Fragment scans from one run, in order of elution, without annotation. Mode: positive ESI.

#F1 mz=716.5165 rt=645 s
m/z 716.5162 intensiteit 100, m/z 668.1495 intensiteit 5, m/z 667.4848 intensiteit 5, m/z 668.4852 intensiteit 4, m/z 667.8141 intensiteit 3, m/z 668.8149 intensiteit 2, m/z 361.2325 intensiteit 2, m/z 117.0948 intensiteit 2, m/z 366.2440 intensiteit 2, m/z 409.2802 intensiteit 2, m/z 505.3556 intensiteit 2, m/z 540.3781 intensiteit 2, m/z 496.3444 intensiteit 2, m/z 380.2577 intensiteit 2, m/z 389.2645 intensiteit 1, m/z 419.2732 intensiteit 1, m/z 496.8498 intensiteit 1, m/z 713.5230 intensiteit 1, m/z 679.4894 intensiteit 1, m/z 511.3520 intensiteit 1, m/z 682.4760 intensiteit 1, m/z 669.1461 intensiteit 1, m/z 395.2677 intensiteit 1, m/z 482.3302 intensiteit 1, m/z 447.3100 intensiteit 1, m/z 453.8107 intensiteit 1, m/z 331.2271 intensiteit 1, m/z 563.4004 intensiteit 1, m/z 409.7897 intensiteit 1, m/z 438.8056 intensiteit 1, m/z 651.4520 intensiteit 1, m/z 682.2294 intensiteit 1

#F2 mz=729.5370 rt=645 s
m/z 682.4911 intensiteit 100, m/z 682.1565 intensiteit 73, m/z 682.8242 intensiteit 50, m/z 683.1580 intensiteit 36, m/z 447.3105 intensiteit 36, m/z 475.3240 intensiteit 34, m/z 389.2714 intensiteit 34, m/z 726.5199 intensiteit 28, m/z 563.4011 intensiteit 28, m/z 475.8293 intensiteit 26, m/z 504.3476 intensiteit 26, m/z 460.3238 intensiteit 24, m/z 117.0946 intensiteit 24, m/z 496.3472 intensiteit 23, m/z 591.4128 intensiteit 22, m/z 438.3068 intensiteit 22, m/z 505.3539 intensiteit 22, m/z 621.4408 intensiteit 22, m/z 233.1842 intensiteit 21, m/z 380.2621 intensiteit 21, m/z 405.2589 intensiteit 21, m/z 533.3669 intensiteit 20, m/z 417.2810 intensiteit 20, m/z 388.2587 intensiteit 19, m/z 446.3054 intensiteit 19, m/z 727.5051 intensiteit 18, m/z 680.4906 intensiteit 18, m/z 366.2454 intensiteit 17, m/z 726.1918 intensiteit 17, m/z 175.1400 intensiteit 17, m/z 446.8007 intensiteit 17, m/z 347.2172 intensiteit 17, m/z 569.3904 intensiteit 17

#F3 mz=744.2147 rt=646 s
m/z 497.3387 intensiteit 100, m/z 740.8597 intensiteit 99, m/z 438.3042 intensiteit 95, m/z 380.2624 intensiteit 88, m/z 741.1865 intensiteit 83, m/z 410.2683 intensiteit 81, m/z 439.2927 intensiteit 68, m/z 741.0274 intensiteit 67, m/z 447.3182 intensiteit 66, m/z 667.8110 intensiteit 66, m/z 507.3282 intensiteit 65, m/z 667.4871 intensiteit 64, m/z 505.3537 intensiteit 62, m/z 352.2303 intensiteit 56, m/z 526.3627 intensiteit 55, m/z 679.4891 intensiteit 55, m/z 389.2688 intensiteit 55, m/z 391.2453 intensiteit 54, m/z 741.5176 intensiteit 53, m/z 701.3663 intensiteit 50, m/z 737.5337 intensiteit 48, m/z 313.2150 intensiteit 44, m/z 449.2930 intensiteit 44, m/z 681.4842 intensiteit 44, m/z 668.1517 intensiteit 43, m/z 439.8088 intensiteit 43, m/z 701.4963 intensiteit 42, m/z 381.2578 intensiteit 42, m/z 682.4727 intensiteit 42, m/z 402.7734 intensiteit 41, m/z 740.7488 intensiteit 41

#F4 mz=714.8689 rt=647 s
m/z 667.8196 intensiteit 100, m/z 667.4877 intensiteit 77, m/z 668.1545 intensiteit 72, m/z 668.4921 intensiteit 25, m/z 424.2903 intensiteit 17, m/z 511.3570 intensiteit 15, m/z 373.2552 intensiteit 15, m/z 467.3342 intensiteit 15, m/z 593.4150 intensiteit 15, m/z 709.5109 intensiteit 13, m/z 395.2732 intensiteit 13, m/z 438.3083 intensiteit 13, m/z 482.3394 intensiteit 12, m/z 711.8430 intensiteit 12, m/z 395.7635 intensiteit 12, m/z 419.2810 intensiteit 11, m/z 679.4941 intensiteit 11, m/z 712.1813 intensiteit 10, m/z 380.2661 intensiteit 10, m/z 453.3103 intensiteit 10, m/z 496.3544 intensiteit 10, m/z 668.8285 intensiteit 9, m/z 482.8419 intensiteit 9, m/z 447.3164 intensiteit 9, m/z 711.5096 intensiteit 9, m/z 680.5068 intensiteit 8, m/z 108.0904 intensiteit 8, m/z 409.7833 intensiteit 8

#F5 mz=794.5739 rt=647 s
m/z 794.5735 intensiteit 100, m/z 745.5392 intensiteit 8, m/z 745.8741 intensiteit 8, m/z 746.2082 intensiteit 6, m/z 667.8251 intensiteit 4, m/z 731.2007 intensiteit 3, m/z 447.3171 intensiteit 3, m/z 682.1751 intensiteit 3, m/z 595.4068 intensiteit 3, m/z 683.1678 intensiteit 3, m/z 731.5393 intensiteit 3, m/z 716.1851 intensiteit 3, m/z 730.8642 intensiteit 3, m/z 682.8484 intensiteit 3, m/z 789.2682 intensiteit 3, m/z 381.7670 intensiteit 3, m/z 746.5338 intensiteit 3, m/z 570.3998 intensiteit 3, m/z 511.4215 intensiteit 3, m/z 668.1528 intensiteit 3, m/z 157.1077 intensiteit 2, m/z 518.4319 intensiteit 2, m/z 716.8547 intensiteit 2, m/z 792.3934 intensiteit 2, m/z 702.5041 intensiteit 2, m/z 373.2615 intensiteit 2, m/z 452.9556 intensiteit 2, m/z 715.2709 intensiteit 2, m/z 341.2509 intensiteit 2, m/z 432.2898 intensiteit 2, m/z 720.8378 intensiteit 2, m/z 791.6268 intensiteit 2, m/z 361.2426 intensiteit 2, m/z 619.4786 intensiteit 2

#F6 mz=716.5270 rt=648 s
m/z 716.5266 intensiteit 100, m/z 668.1605 intensiteit 4, m/z 667.4909 intensiteit 3, m/z 667.8246 intensiteit 3, m/z 453.3189 intensiteit 2, m/z 668.4976 intensiteit 2, m/z 395.2730 intensiteit 1, m/z 438.3108 intensiteit 1, m/z 409.2910 intensiteit 1, m/z 511.8639 intensiteit 1, m/z 668.8304 intensiteit 1, m/z 389.2680 intensiteit 1, m/z 709.5095 intensiteit 1, m/z 496.3558 intensiteit 1, m/z 679.4979 intensiteit 1, m/z 447.3215 intensiteit 1, m/z 409.7861 intensiteit 1, m/z 505.3638 intensiteit 1, m/z 380.2655 intensiteit 1, m/z 621.4516 intensiteit 1, m/z 713.5342 intensiteit 1, m/z 482.3432 intensiteit 1, m/z 424.7965 intensiteit 1, m/z 424.2961 intensiteit 1, m/z 99.0857 intensiteit 1, m/z 419.2801 intensiteit 1, m/z 117.0965 intensiteit 1, m/z 467.3311 intensiteit 1, m/z 438.8075 intensiteit 1, m/z 563.4071 intensiteit 1

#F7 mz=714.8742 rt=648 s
m/z 667.8260 intensiteit 100, m/z 667.4911 intensiteit 99, m/z 668.1584 intensiteit 66, m/z 668.4935 intensiteit 42, m/z 424.2942 intensiteit 29, m/z 453.3209 intensiteit 25, m/z 679.4954 intensiteit 25, m/z 447.3175 intensiteit 22, m/z 711.8602 intensiteit 21, m/z 505.3628 intensiteit 21, m/z 621.4551 intensiteit 21, m/z 380.2663 intensiteit 20, m/z 389.2696 intensiteit 18, m/z 496.3582 intensiteit 18, m/z 467.3308 intensiteit 17, m/z 477.3303 intensiteit 17, m/z 593.4173 intensiteit 16, m/z 117.0976 intensiteit 16, m/z 366.2503 intensiteit 16, m/z 563.4082 intensiteit 16, m/z 482.3370 intensiteit 15, m/z 709.5050 intensiteit 14, m/z 526.3818 intensiteit 14, m/z 668.8298 intensiteit 14, m/z 438.8139 intensiteit 14, m/z 511.8667 intensiteit 14, m/z 395.2722 intensiteit 13, m/z 409.2874 intensiteit 13, m/z 583.4259 intensiteit 13

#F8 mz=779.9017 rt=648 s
m/z 779.9033 intensiteit 100, m/z 731.1974 intensiteit 14, m/z 731.5352 intensiteit 10, m/z 667.8206 intensiteit 9, m/z 730.8679 intensiteit 9, m/z 731.8736 intensiteit 8, m/z 667.4917 intensiteit 7, m/z 732.2049 intensiteit 5, m/z 668.1606 intensiteit 4, m/z 716.1959 intensiteit 4, m/z 504.3487 intensiteit 3, m/z 668.8354 intensiteit 3, m/z 475.8333 intensiteit 3, m/z 375.2499 intensiteit 2, m/z 388.2591 intensiteit 2, m/z 459.3168 intensiteit 2, m/z 760.5585 intensiteit 2, m/z 717.2037 intensiteit 2, m/z 439.3077 intensiteit 2, m/z 668.4834 intensiteit 2, m/z 381.2514 intensiteit 2, m/z 453.3123 intensiteit 2, m/z 482.3504 intensiteit 2, m/z 716.8605 intensiteit 2, m/z 637.4539 intensiteit 2, m/z 432.2957 intensiteit 2, m/z 771.5683 intensiteit 2, m/z 519.3548 intensiteit 2, m/z 716.5351 intensiteit 2, m/z 415.7887 intensiteit 2, m/z 777.5635 intensiteit 2, m/z 320.2424 intensiteit 2, m/z 343.2520 intensiteit 2, m/z 732.5402 intensiteit 2

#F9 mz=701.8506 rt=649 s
m/z 701.8497 intensiteit 100, m/z 682.4952 intensiteit 9, m/z 682.1689 intensiteit 6, m/z 682.8391 intensiteit 5, m/z 117.0980 intensiteit 3, m/z 447.3135 intensiteit 3, m/z 489.3486 intensiteit 3, m/z 233.1866 intensiteit 3, m/z 97.0692 intensiteit 2, m/z 438.3030 intensiteit 2, m/z 409.2908 intensiteit 2, m/z 547.4006 intensiteit 2, m/z 563.7162 intensiteit 2, m/z 150.1140 intensiteit 2, m/z 518.3691 intensiteit 2, m/z 682.2603 intensiteit 2, m/z 343.2466 intensiteit 2, m/z 361.2394 intensiteit 2, m/z 342.2402 intensiteit 2, m/z 403.2852 intensiteit 2, m/z 410.2910 intensiteit 2, m/z 197.1227 intensiteit 2, m/z 667.8174 intensiteit 2, m/z 226.9683 intensiteit 2, m/z 554.4080 intensiteit 2, m/z 313.2155 intensiteit 2, m/z 344.2319 intensiteit 2, m/z 175.1404 intensiteit 2, m/z 375.2567 intensiteit 2, m/z 158.9737 intensiteit 2

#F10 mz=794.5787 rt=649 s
m/z 794.5783 intensiteit 100, m/z 745.8659 intensiteit 6, m/z 746.2105 intensiteit 5, m/z 667.8331 intensiteit 4, m/z 716.5343 intensiteit 4, m/z 730.8679 intensiteit 3, m/z 746.8730 intensiteit 3, m/z 512.8461 intensiteit 3, m/z 750.5554 intensiteit 3, m/z 716.7278 intensiteit 3, m/z 396.2575 intensiteit 3, m/z 591.9043 intensiteit 3, m/z 622.4402 intensiteit 3, m/z 637.4427 intensiteit 2, m/z 701.5061 intensiteit 2, m/z 701.8433 intensiteit 2, m/z 716.1849 intensiteit 2, m/z 731.1968 intensiteit 2, m/z 682.4900 intensiteit 2, m/z 374.2601 intensiteit 2, m/z 512.3434 intensiteit 2, m/z 636.4605 intensiteit 2, m/z 667.8749 intensiteit 2, m/z 747.2104 intensiteit 2, m/z 788.8713 intensiteit 2, m/z 233.8298 intensiteit 2, m/z 621.4482 intensiteit 2, m/z 321.2188 intensiteit 2, m/z 693.7418 intensiteit 2, m/z 157.1346 intensiteit 2, m/z 668.1386 intensiteit 2, m/z 287.2421 intensiteit 2, m/z 206.1492 intensiteit 2, m/z 381.2763 intensiteit 2

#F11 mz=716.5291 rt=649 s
m/z 716.5298 intensiteit 100, m/z 668.1602 intensiteit 3, m/z 667.8269 intensiteit 3, m/z 667.4921 intensiteit 2, m/z 447.3192 intensiteit 1, m/z 668.4972 intensiteit 1, m/z 361.2382 intensiteit 1, m/z 535.3762 intensiteit 1, m/z 424.3002 intensiteit 1, m/z 438.3069 intensiteit 1, m/z 389.2755 intensiteit 1, m/z 366.2474 intensiteit 1, m/z 621.4538 intensiteit 1, m/z 380.2650 intensiteit 1, m/z 402.2776 intensiteit 1, m/z 453.8148 intensiteit 1, m/z 409.2902 intensiteit 1, m/z 511.8703 intensiteit 1, m/z 453.3160 intensiteit 1, m/z 395.2709 intensiteit 1, m/z 679.4952 intensiteit 1, m/z 438.8101 intensiteit 1, m/z 668.8406 intensiteit 1, m/z 482.3449 intensiteit 1, m/z 540.3855 intensiteit 1, m/z 117.0979 intensiteit 1, m/z 709.5111 intensiteit 1, m/z 419.2870 intensiteit 1

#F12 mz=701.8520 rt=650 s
m/z 701.8528 intensiteit 100, m/z 467.3363 intensiteit 4, m/z 505.3645 intensiteit 3, m/z 679.5010 intensiteit 2, m/z 431.3041 intensiteit 2, m/z 682.5033 intensiteit 2, m/z 433.2966 intensiteit 2, m/z 371.2635 intensiteit 2, m/z 175.1403 intensiteit 2, m/z 683.1710 intensiteit 2, m/z 447.3230 intensiteit 2, m/z 554.4070 intensiteit 2, m/z 496.3576 intensiteit 1, m/z 374.2626 intensiteit 1, m/z 489.3510 intensiteit 1, m/z 460.3249 intensiteit 1, m/z 157.1136 intensiteit 1, m/z 681.9888 intensiteit 1, m/z 682.7360 intensiteit 1, m/z 90.9826 intensiteit 1, m/z 431.7996 intensiteit 1, m/z 409.2822 intensiteit 1, m/z 682.8336 intensiteit 1, m/z 682.1702 intensiteit 1

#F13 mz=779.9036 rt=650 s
m/z 779.9061 intensiteit 100, m/z 731.2025 intensiteit 7, m/z 731.5372 intensiteit 6, m/z 667.8255 intensiteit 3, m/z 668.1584 intensiteit 3, m/z 731.8842 intensiteit 3, m/z 716.8658 intensiteit 3, m/z 716.5276 intensiteit 3, m/z 402.2776 intensiteit 3, m/z 667.4915 intensiteit 2, m/z 732.5490 intensiteit 2, m/z 716.1902 intensiteit 2, m/z 548.3848 intensiteit 2, m/z 505.3587 intensiteit 2, m/z 511.8671 intensiteit 2, m/z 736.2394 intensiteit 2, m/z 461.3166 intensiteit 2, m/z 519.3606 intensiteit 2, m/z 701.5238 intensiteit 2, m/z 569.4069 intensiteit 2, m/z 504.8622 intensiteit 2, m/z 730.8739 intensiteit 2, m/z 467.3347 intensiteit 2, m/z 717.2042 intensiteit 1, m/z 433.2877 intensiteit 1, m/z 525.3731 intensiteit 1, m/z 391.2504 intensiteit 1, m/z 565.3971 intensiteit 1, m/z 496.8647 intensiteit 1, m/z 723.5428 intensiteit 1

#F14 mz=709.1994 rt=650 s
m/z 667.8249 intensiteit 100, m/z 667.4927 intensiteit 78, m/z 707.5079 intensiteit 38, m/z 424.2959 intensiteit 32, m/z 361.2453 intensiteit 27, m/z 453.3190 intensiteit 27, m/z 438.3094 intensiteit 27, m/z 117.0986 intensiteit 27, m/z 389.2737 intensiteit 27, m/z 467.3329 intensiteit 27, m/z 409.2909 intensiteit 25, m/z 482.3438 intensiteit 25, m/z 668.1547 intensiteit 25, m/z 313.2126 intensiteit 23, m/z 452.3116 intensiteit 23, m/z 380.2736 intensiteit 22, m/z 395.7733 intensiteit 22, m/z 380.7778 intensiteit 20, m/z 337.2343 intensiteit 20, m/z 496.3608 intensiteit 20, m/z 569.4132 intensiteit 19, m/z 431.2997 intensiteit 19, m/z 424.8029 intensiteit 19, m/z 505.3598 intensiteit 19, m/z 489.3476 intensiteit 18, m/z 447.3170 intensiteit 18, m/z 679.4997 intensiteit 18, m/z 511.8642 intensiteit 18, m/z 467.8331 intensiteit 17, m/z 357.2499 intensiteit 17, m/z 477.3364 intensiteit 17, m/z 657.4698 intensiteit 17, m/z 395.2748 intensiteit 17, m/z 419.2851 intensiteit 17, m/z 511.3616 intensiteit 16, m/z 496.3660 intensiteit 16

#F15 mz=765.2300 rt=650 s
m/z 765.2283 intensiteit 100, m/z 716.1929 intensiteit 16, m/z 716.5261 intensiteit 16, m/z 716.8632 intensiteit 13, m/z 717.1918 intensiteit 9, m/z 717.5247 intensiteit 5, m/z 745.5438 intensiteit 3, m/z 761.5591 intensiteit 3, m/z 419.2873 intensiteit 3, m/z 555.3939 intensiteit 3, m/z 746.5704 intensiteit 2, m/z 613.4349 intensiteit 2, m/z 504.3587 intensiteit 2, m/z 667.4895 intensiteit 2, m/z 288.2049 intensiteit 2, m/z 410.2870 intensiteit 2, m/z 709.5424 intensiteit 2, m/z 439.8008 intensiteit 2, m/z 668.1622 intensiteit 2, m/z 317.2184 intensiteit 2, m/z 482.8450 intensiteit 2, m/z 719.5311 intensiteit 2, m/z 335.2360 intensiteit 2, m/z 361.2369 intensiteit 2, m/z 117.0971 intensiteit 2, m/z 424.2911 intensiteit 2, m/z 701.8540 intensiteit 2, m/z 379.2546 intensiteit 2, m/z 468.3289 intensiteit 2, m/z 591.4176 intensiteit 2, m/z 665.4825 intensiteit 2, m/z 333.1982 intensiteit 2, m/z 453.8235 intensiteit 2, m/z 492.3474 intensiteit 2, m/z 679.5051 intensiteit 2

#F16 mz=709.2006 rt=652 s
m/z 667.4897 intensiteit 100, m/z 424.2944 intensiteit 100, m/z 668.1661 intensiteit 80, m/z 686.8464 intensiteit 74, m/z 438.3126 intensiteit 69, m/z 424.8040 intensiteit 65, m/z 667.8231 intensiteit 62, m/z 409.2919 intensiteit 61, m/z 496.3570 intensiteit 56, m/z 117.0980 intensiteit 55, m/z 467.3340 intensiteit 54, m/z 380.2649 intensiteit 53, m/z 361.2426 intensiteit 50, m/z 687.5179 intensiteit 49, m/z 489.3505 intensiteit 49, m/z 482.3351 intensiteit 49, m/z 496.8595 intensiteit 48, m/z 511.8667 intensiteit 47, m/z 707.5110 intensiteit 47, m/z 687.1738 intensiteit 44, m/z 511.3636 intensiteit 42, m/z 233.1879 intensiteit 41, m/z 147.1103 intensiteit 40, m/z 453.3164 intensiteit 40, m/z 175.1386 intensiteit 39, m/z 431.3025 intensiteit 38, m/z 706.8508 intensiteit 38, m/z 466.3306 intensiteit 36, m/z 687.8436 intensiteit 35, m/z 621.4512 intensiteit 34, m/z 395.2728 intensiteit 34, m/z 186.1319 intensiteit 33, m/z 535.3774 intensiteit 33, m/z 482.8479 intensiteit 33, m/z 518.3700 intensiteit 33, m/z 433.3008 intensiteit 32

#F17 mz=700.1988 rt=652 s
m/z 431.3079 intensiteit 100, m/z 467.3306 intensiteit 96, m/z 375.2540 intensiteit 90, m/z 460.3247 intensiteit 79, m/z 696.7482 intensiteit 74, m/z 438.8085 intensiteit 70, m/z 697.0008 intensiteit 70, m/z 447.3182 intensiteit 69, m/z 505.3645 intensiteit 69, m/z 489.8497 intensiteit 68, m/z 697.1791 intensiteit 68, m/z 438.3150 intensiteit 66, m/z 409.2908 intensiteit 60, m/z 409.7926 intensiteit 59, m/z 489.3498 intensiteit 59, m/z 563.4095 intensiteit 58, m/z 433.3054 intensiteit 57, m/z 621.4523 intensiteit 54, m/z 696.4980 intensiteit 52, m/z 679.4984 intensiteit 51, m/z 215.1516 intensiteit 51, m/z 622.4577 intensiteit 49, m/z 518.8691 intensiteit 46, m/z 697.5060 intensiteit 46, m/z 525.3795 intensiteit 44

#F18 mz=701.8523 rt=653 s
m/z 701.8517 intensiteit 100, m/z 679.4950 intensiteit 1, m/z 489.3463 intensiteit 1, m/z 438.3116 intensiteit 1, m/z 447.3170 intensiteit 1, m/z 518.3734 intensiteit 1, m/z 431.3049 intensiteit 1, m/z 460.3257 intensiteit 1, m/z 380.2668 intensiteit 1, m/z 409.2907 intensiteit 1, m/z 433.3019 intensiteit 1, m/z 389.2701 intensiteit 1, m/z 402.2796 intensiteit 1, m/z 373.2608 intensiteit 1, m/z 549.3890 intensiteit 1, m/z 665.4806 intensiteit 1, m/z 375.2596 intensiteit 1, m/z 467.3347 intensiteit 1, m/z 351.2403 intensiteit 1, m/z 380.7665 intensiteit 1, m/z 467.8354 intensiteit 1, m/z 505.3638 intensiteit 1, m/z 621.4579 intensiteit 1, m/z 563.4109 intensiteit 1, m/z 331.2285 intensiteit 1, m/z 489.8517 intensiteit 1, m/z 400.2863 intensiteit 1, m/z 525.3771 intensiteit 1, m/z 554.3979 intensiteit 1

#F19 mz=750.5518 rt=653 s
m/z 750.5519 intensiteit 100, m/z 701.5159 intensiteit 13, m/z 701.8498 intensiteit 11, m/z 702.1901 intensiteit 9, m/z 702.5178 intensiteit 7, m/z 730.8708 intensiteit 3, m/z 702.8528 intensiteit 3, m/z 438.3080 intensiteit 3, m/z 731.5403 intensiteit 2, m/z 447.3129 intensiteit 2, m/z 446.3008 intensiteit 2, m/z 707.5002 intensiteit 2, m/z 686.5137 intensiteit 2, m/z 748.5643 intensiteit 2, m/z 583.4328 intensiteit 2, m/z 351.2415 intensiteit 2, m/z 686.8405 intensiteit 2, m/z 197.1238 intensiteit 2, m/z 511.8646 intensiteit 2, m/z 719.0118 intensiteit 2, m/z 562.4041 intensiteit 2, m/z 748.8703 intensiteit 2, m/z 731.2092 intensiteit 2, m/z 446.8155 intensiteit 2, m/z 463.3120 intensiteit 2, m/z 564.4127 intensiteit 2, m/z 429.3163 intensiteit 2, m/z 612.4379 intensiteit 2, m/z 702.2652 intensiteit 1, m/z 697.2609 intensiteit 1, m/z 453.3105 intensiteit 1, m/z 504.3658 intensiteit 1, m/z 175.1393 intensiteit 1

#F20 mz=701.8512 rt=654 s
m/z 701.8517 intensiteit 100, m/z 431.3057 intensiteit 1, m/z 409.2859 intensiteit 1, m/z 447.3167 intensiteit 1, m/z 460.3234 intensiteit 1, m/z 375.2538 intensiteit 1, m/z 433.3011 intensiteit 1, m/z 460.8233 intensiteit 1, m/z 505.3646 intensiteit 1, m/z 665.4874 intensiteit 1, m/z 431.8028 intensiteit 1, m/z 489.3486 intensiteit 1, m/z 389.2705 intensiteit 1, m/z 438.3072 intensiteit 1, m/z 525.3758 intensiteit 1, m/z 467.3349 intensiteit 1, m/z 563.4100 intensiteit 1, m/z 491.3477 intensiteit 1, m/z 518.3741 intensiteit 1, m/z 679.4984 intensiteit 1, m/z 621.4545 intensiteit 1, m/z 549.3920 intensiteit 1, m/z 186.1371 intensiteit 1, m/z 496.3595 intensiteit 1, m/z 489.8492 intensiteit 1, m/z 380.2665 intensiteit 1, m/z 438.8159 intensiteit 1, m/z 117.0962 intensiteit 1

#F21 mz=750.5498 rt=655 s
m/z 750.5511 intensiteit 100, m/z 701.8492 intensiteit 10, m/z 702.1808 intensiteit 8, m/z 701.5178 intensiteit 5, m/z 702.8539 intensiteit 4, m/z 702.5134 intensiteit 4, m/z 417.2873 intensiteit 2, m/z 737.5393 intensiteit 2, m/z 496.3596 intensiteit 2, m/z 697.2441 intensiteit 2, m/z 489.3452 intensiteit 2, m/z 621.4491 intensiteit 2, m/z 731.5354 intensiteit 1, m/z 687.1840 intensiteit 1, m/z 745.9757 intensiteit 1, m/z 409.2815 intensiteit 1, m/z 409.7819 intensiteit 1, m/z 540.3966 intensiteit 1, m/z 424.2902 intensiteit 1, m/z 747.8815 intensiteit 1, m/z 447.3190 intensiteit 1, m/z 641.1133 intensiteit 1, m/z 731.2204 intensiteit 1, m/z 702.2601 intensiteit 1, m/z 402.2759 intensiteit 1, m/z 729.0536 intensiteit 1, m/z 417.7852 intensiteit 1, m/z 446.3111 intensiteit 1, m/z 419.2950 intensiteit 1, m/z 518.8926 intensiteit 1, m/z 699.5032 intensiteit 1, m/z 747.6330 intensiteit 1, m/z 453.8133 intensiteit 1, m/z 504.3610 intensiteit 1, m/z 518.3697 intensiteit 1

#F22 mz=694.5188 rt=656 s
m/z 431.2996 intensiteit 100, m/z 409.2850 intensiteit 98, m/z 438.3076 intensiteit 70, m/z 692.5014 intensiteit 67, m/z 117.0968 intensiteit 62, m/z 489.3455 intensiteit 60, m/z 460.3246 intensiteit 60, m/z 373.7616 intensiteit 53, m/z 389.2712 intensiteit 53, m/z 409.7901 intensiteit 51, m/z 402.2764 intensiteit 51, m/z 375.2533 intensiteit 47, m/z 351.2415 intensiteit 46, m/z 496.3495 intensiteit 44, m/z 380.7634 intensiteit 43, m/z 467.8310 intensiteit 43, m/z 313.2114 intensiteit 43, m/z 447.3133 intensiteit 40, m/z 467.3356 intensiteit 40, m/z 525.3788 intensiteit 39, m/z 607.4321 intensiteit 38, m/z 342.2367 intensiteit 36, m/z 380.2592 intensiteit 35, m/z 519.3804 intensiteit 34, m/z 693.0178 intensiteit 33, m/z 549.3843 intensiteit 32, m/z 668.4837 intensiteit 31, m/z 439.3067 intensiteit 31, m/z 460.8257 intensiteit 31, m/z 692.1627 intensiteit 30, m/z 433.2981 intensiteit 30, m/z 437.3031 intensiteit 30, m/z 438.8163 intensiteit 30, m/z 518.3655 intensiteit 30, m/z 489.8472 intensiteit 30, m/z 547.3898 intensiteit 28

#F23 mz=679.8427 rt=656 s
m/z 409.2846 intensiteit 100, m/z 438.3095 intensiteit 78, m/z 525.3741 intensiteit 63, m/z 447.3125 intensiteit 62, m/z 496.3571 intensiteit 61, m/z 380.7617 intensiteit 51, m/z 467.3358 intensiteit 47, m/z 380.2661 intensiteit 45, m/z 467.8322 intensiteit 40, m/z 389.2723 intensiteit 40, m/z 505.3611 intensiteit 36, m/z 496.8566 intensiteit 35, m/z 371.2631 intensiteit 32, m/z 351.2428 intensiteit 31, m/z 117.0973 intensiteit 30, m/z 175.1412 intensiteit 29, m/z 342.2363 intensiteit 28, m/z 409.7893 intensiteit 28, m/z 612.4638 intensiteit 26, m/z 497.3576 intensiteit 25, m/z 583.4236 intensiteit 24, m/z 458.3483 intensiteit 24, m/z 331.2222 intensiteit 22, m/z 621.4462 intensiteit 22, m/z 632.4645 intensiteit 21, m/z 554.3941 intensiteit 21, m/z 186.1331 intensiteit 20, m/z 563.3977 intensiteit 19, m/z 233.1901 intensiteit 19, m/z 468.3361 intensiteit 19, m/z 438.8081 intensiteit 18, m/z 525.8760 intensiteit 18, m/z 661.4812 intensiteit 18, m/z 497.8560 intensiteit 18, m/z 313.2219 intensiteit 17, m/z 433.2935 intensiteit 17

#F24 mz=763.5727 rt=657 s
m/z 716.5236 intensiteit 100, m/z 716.8600 intensiteit 60, m/z 760.5518 intensiteit 44, m/z 716.1855 intensiteit 41, m/z 717.1832 intensiteit 38, m/z 687.1783 intensiteit 34, m/z 496.3480 intensiteit 33, m/z 505.3615 intensiteit 33, m/z 498.3524 intensiteit 30, m/z 623.4347 intensiteit 30, m/z 313.2098 intensiteit 29, m/z 133.0908 intensiteit 28, m/z 117.0950 intensiteit 27, m/z 402.2739 intensiteit 27, m/z 391.2513 intensiteit 27, m/z 681.4835 intensiteit 26, m/z 504.3477 intensiteit 25, m/z 679.4910 intensiteit 25, m/z 760.2147 intensiteit 24, m/z 380.2615 intensiteit 24, m/z 468.3266 intensiteit 24, m/z 438.8177 intensiteit 23, m/z 410.2827 intensiteit 23, m/z 447.3156 intensiteit 23, m/z 438.3091 intensiteit 22, m/z 446.3224 intensiteit 22, m/z 702.1777 intensiteit 22, m/z 352.7330 intensiteit 21, m/z 497.3432 intensiteit 21, m/z 352.2297 intensiteit 21, m/z 526.3479 intensiteit 21, m/z 701.5185 intensiteit 21, m/z 409.2861 intensiteit 21, m/z 607.4360 intensiteit 21, m/z 687.5063 intensiteit 21, m/z 381.2547 intensiteit 20

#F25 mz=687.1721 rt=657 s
m/z 687.1721 intensiteit 100, m/z 685.4841 intensiteit 3, m/z 438.3094 intensiteit 1, m/z 563.4016 intensiteit 1, m/z 505.3595 intensiteit 1, m/z 389.2699 intensiteit 1, m/z 447.3179 intensiteit 1, m/z 380.2648 intensiteit 1, m/z 409.2880 intensiteit 1, m/z 496.3525 intensiteit 1, m/z 621.4509 intensiteit 1, m/z 186.1343 intensiteit 1, m/z 467.3323 intensiteit 1, m/z 438.8127 intensiteit 1, m/z 679.4960 intensiteit 1, m/z 371.2574 intensiteit 1, m/z 409.7913 intensiteit 1, m/z 554.3979 intensiteit 1, m/z 467.8332 intensiteit 1, m/z 117.0972 intensiteit 1, m/z 497.3608 intensiteit 1, m/z 496.8536 intensiteit 1, m/z 525.3775 intensiteit 1, m/z 680.4982 intensiteit 1, m/z 342.2369 intensiteit 1

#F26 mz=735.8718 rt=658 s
m/z 735.8699 intensiteit 100, m/z 687.5067 intensiteit 16, m/z 687.1686 intensiteit 13, m/z 686.8358 intensiteit 11, m/z 687.8372 intensiteit 6, m/z 482.3368 intensiteit 3, m/z 717.1908 intensiteit 3, m/z 511.3609 intensiteit 3, m/z 716.5247 intensiteit 3, m/z 453.3132 intensiteit 2, m/z 424.2875 intensiteit 2, m/z 505.3567 intensiteit 2, m/z 351.2472 intensiteit 2, m/z 716.8515 intensiteit 2, m/z 395.2652 intensiteit 2, m/z 561.3858 intensiteit 2, m/z 526.3762 intensiteit 2, m/z 696.7361 intensiteit 2, m/z 172.1161 intensiteit 2, m/z 688.1790 intensiteit 2, m/z 511.8614 intensiteit 2, m/z 679.5061 intensiteit 2, m/z 685.7380 intensiteit 2, m/z 716.1978 intensiteit 2, m/z 158.9733 intensiteit 2, m/z 344.2222 intensiteit 2, m/z 389.2730 intensiteit 2, m/z 477.3237 intensiteit 2, m/z 157.1306 intensiteit 2, m/z 554.3871 intensiteit 2, m/z 453.8161 intensiteit 1, m/z 419.2831 intensiteit 1, m/z 115.0829 intensiteit 1, m/z 621.4565 intensiteit 1, m/z 117.0997 intensiteit 1, m/z 438.8187 intensiteit 1

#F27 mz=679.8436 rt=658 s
m/z 467.3288 intensiteit 100, m/z 447.3133 intensiteit 67, m/z 389.2717 intensiteit 61, m/z 117.0969 intensiteit 60, m/z 438.3098 intensiteit 59, m/z 409.7902 intensiteit 59, m/z 409.2880 intensiteit 57, m/z 380.2660 intensiteit 47, m/z 496.3541 intensiteit 47, m/z 351.2424 intensiteit 46, m/z 313.2158 intensiteit 45, m/z 438.8123 intensiteit 39, m/z 331.2252 intensiteit 37, m/z 525.3784 intensiteit 36, m/z 467.8336 intensiteit 36, m/z 351.7416 intensiteit 34, m/z 525.8790 intensiteit 34, m/z 175.1418 intensiteit 33, m/z 496.8560 intensiteit 31, m/z 380.7683 intensiteit 30, m/z 583.4208 intensiteit 27, m/z 505.3629 intensiteit 27, m/z 563.4033 intensiteit 23, m/z 157.1133 intensiteit 23, m/z 439.3104 intensiteit 23, m/z 554.9062 intensiteit 21, m/z 429.3102 intensiteit 20, m/z 554.3984 intensiteit 20, m/z 186.1349 intensiteit 19, m/z 342.2388 intensiteit 18, m/z 448.3159 intensiteit 17, m/z 466.3240 intensiteit 17, m/z 555.4039 intensiteit 17, m/z 611.4352 intensiteit 17, m/z 371.2601 intensiteit 17, m/z 233.1862 intensiteit 16

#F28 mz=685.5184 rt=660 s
m/z 447.3164 intensiteit 100, m/z 679.4948 intensiteit 91, m/z 505.3608 intensiteit 81, m/z 467.3337 intensiteit 76, m/z 438.3085 intensiteit 75, m/z 409.2878 intensiteit 70, m/z 563.4060 intensiteit 61, m/z 496.3531 intensiteit 58, m/z 621.4504 intensiteit 56, m/z 409.7868 intensiteit 54, m/z 389.2701 intensiteit 54, m/z 117.0967 intensiteit 51, m/z 380.2661 intensiteit 51, m/z 467.8331 intensiteit 50, m/z 525.3784 intensiteit 42, m/z 371.2606 intensiteit 41, m/z 554.4020 intensiteit 40, m/z 331.2270 intensiteit 37, m/z 680.4996 intensiteit 36, m/z 525.8806 intensiteit 35, m/z 496.8572 intensiteit 34, m/z 351.2445 intensiteit 32, m/z 438.8124 intensiteit 27, m/z 390.2703 intensiteit 27, m/z 448.3236 intensiteit 27

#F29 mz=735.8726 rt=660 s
m/z 735.8735 intensiteit 100, m/z 687.1698 intensiteit 12, m/z 687.5038 intensiteit 8, m/z 686.8400 intensiteit 7, m/z 687.8420 intensiteit 3, m/z 688.1693 intensiteit 2, m/z 453.3139 intensiteit 2, m/z 563.4138 intensiteit 2, m/z 424.2927 intensiteit 1, m/z 709.5006 intensiteit 1, m/z 389.2686 intensiteit 1, m/z 651.4683 intensiteit 1, m/z 511.8619 intensiteit 1, m/z 409.7927 intensiteit 1, m/z 117.0974 intensiteit 1, m/z 688.8342 intensiteit 1, m/z 233.1828 intensiteit 1, m/z 409.2972 intensiteit 1, m/z 511.3639 intensiteit 1, m/z 108.0929 intensiteit 1, m/z 569.3995 intensiteit 1, m/z 621.4444 intensiteit 1, m/z 525.8794 intensiteit 1, m/z 87.0510 intensiteit 1, m/z 186.1322 intensiteit 1, m/z 395.2694 intensiteit 1, m/z 429.3027 intensiteit 1, m/z 496.3506 intensiteit 1, m/z 733.2688 intensiteit 1, m/z 447.3174 intensiteit 1, m/z 733.3199 intensiteit 1

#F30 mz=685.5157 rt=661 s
m/z 467.3329 intensiteit 100, m/z 447.3140 intensiteit 88, m/z 409.2862 intensiteit 86, m/z 438.3091 intensiteit 85, m/z 621.4465 intensiteit 74, m/z 380.2656 intensiteit 69, m/z 679.4946 intensiteit 69, m/z 389.2702 intensiteit 68, m/z 563.4028 intensiteit 64, m/z 505.3617 intensiteit 59, m/z 496.3534 intensiteit 59, m/z 351.2410 intensiteit 50, m/z 467.8354 intensiteit 49, m/z 117.0971 intensiteit 45, m/z 680.4937 intensiteit 42, m/z 313.2156 intensiteit 37, m/z 186.1331 intensiteit 36, m/z 438.8108 intensiteit 36, m/z 496.8522 intensiteit 36, m/z 525.3790 intensiteit 36, m/z 448.3169 intensiteit 35, m/z 233.1878 intensiteit 33, m/z 429.3036 intensiteit 33, m/z 175.1405 intensiteit 31, m/z 409.7886 intensiteit 29, m/z 371.2579 intensiteit 29

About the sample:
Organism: Mus musculus
Acquired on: maXis
Study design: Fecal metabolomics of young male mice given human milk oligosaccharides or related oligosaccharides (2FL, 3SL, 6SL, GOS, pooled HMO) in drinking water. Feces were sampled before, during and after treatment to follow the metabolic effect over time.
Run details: treatment stage: Post-treatment; treatment: drinking water only (control); method: C18 reverse phase, positive ESI LC-MS/MS; time: day after treatment: d14; material: feces
